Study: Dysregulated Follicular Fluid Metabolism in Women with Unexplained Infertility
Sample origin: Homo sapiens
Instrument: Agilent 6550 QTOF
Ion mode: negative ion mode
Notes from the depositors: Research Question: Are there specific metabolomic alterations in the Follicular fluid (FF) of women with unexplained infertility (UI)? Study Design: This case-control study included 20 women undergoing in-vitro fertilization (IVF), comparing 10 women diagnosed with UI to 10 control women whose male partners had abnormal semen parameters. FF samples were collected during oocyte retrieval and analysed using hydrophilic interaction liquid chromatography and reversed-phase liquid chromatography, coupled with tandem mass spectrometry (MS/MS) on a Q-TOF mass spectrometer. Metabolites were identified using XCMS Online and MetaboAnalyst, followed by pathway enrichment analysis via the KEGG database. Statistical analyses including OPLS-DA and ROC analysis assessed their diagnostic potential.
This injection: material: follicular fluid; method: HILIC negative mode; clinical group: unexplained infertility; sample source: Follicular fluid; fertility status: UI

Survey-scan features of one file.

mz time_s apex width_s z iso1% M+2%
369.0811 558 9.1e2 72 - - -
275.1083 558 8.1e2 29 - - -
461.1031 558 8.0e2 29 - - -
310.0831 558 7.5e2 29 - - -
399.1587 562 4.5e3 24 1 23 -
176.0421 562 3.0e3 198 - - -
231.0457 562 1.8e3 49 - - -
453.2261 562 1.7e3 34 - - -
119.0466 562 1.4e3 157 - - -
827.1152 562 1.4e3 243 - - -
469.0977 562 1.4e3 24 - - -
209.0436 562 1.2e3 56 - - -
437.0714 562 1.1e3 33 - - -
227.0985 562 9.9e2 37 - - -
407.1264 562 8.2e2 24 - - -
281.0642 562 7.2e2 33 - - -
348.1248 562 7.0e2 33 - - -
305.1543 567 2.3e3 85 - - -
167.0300 567 1.1e3 115 - - -
543.1213 571 4.1e3 20 - - -
189.0350 571 2.9e3 74 - - -
507.1423 571 2.5e3 25 - - -
649.0634 571 1.7e3 211 - - -
254.0406 571 1.5e3 193 - - -
709.0819 571 1.4e3 243 - - -
313.0893 571 6.5e2 35 - - -
243.0152 576 4.1e3 24 - - -
229.1143 576 2.7e3 30 - - -
554.1787 576 2.1e3 41 - - -
271.0796 576 1.8e3 24 - - -
217.0678 576 1.6e3 125 - - -
182.0422 576 1.5e3 66 - - -
400.1219 576 1.4e3 90 - - -
198.0738 576 1.3e3 29 - - -
571.4893 576 1.1e3 153 - - -
333.0969 576 1.1e3 91 - - -
599.5207 576 9.3e2 114 - - -
174.8362 576 7.8e2 94 - - -
274.0878 580 4.5e3 24 - - -
190.0675 580 4.5e3 27 - - -
